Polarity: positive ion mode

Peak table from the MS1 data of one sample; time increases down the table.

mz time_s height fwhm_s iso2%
146.982 916 5.1e1 12 -
426.395 916 5.1e1 6 -
486.481 916 4.9e1 5 -
651.628 916 4.6e1 6 -
113.015 917 1.3e2 45 -
542.427 917 1.2e2 6 -
783.433 917 1.1e2 8 -
761.457 917 1.1e2 8 -
464.407 917 1.1e2 19 -
479.421 917 7.1e1 5 -
443.328 917 5.2e1 5 -
664.639 917 5.0e1 6 -
555.537 917 4.9e1 7 -
472.461 917 4.3e1 7 -
141.982 917 1.5e2 15 -
521.463 917 1.2e2 7 -
511.486 917 1.0e2 16 -
599.428 917 1.0e2 4 -
588.522 917 9.7e1 5 -
456.439 917 9.2e1 15 -
779.474 917 8.2e1 6 -
491.422 917 7.0e1 21 -
270.275 917 7.0e1 11 -
517.431 917 6.4e1 7 -
442.425 917 6.2e1 7 -
111.278 917 6.0e1 23 -
503.414 917 5.7e1 4 -
556.151 917 5.5e1 6 -
519.123 917 5.4e1 7 -
391.283 917 5.4e1 7 -
619.575 917 5.3e1 7 -
494.791 917 5.2e1 9 -
555.435 917 5.0e1 3 -
433.337 917 4.9e1 4 -
453.766 917 4.8e1 5 -
659.491 917 4.6e1 5 -
182.962 918 1.5e2 78 -
410.340 918 1.1e2 20 -
529.416 918 8.1e1 5 -
568.168 918 8.1e1 5 -
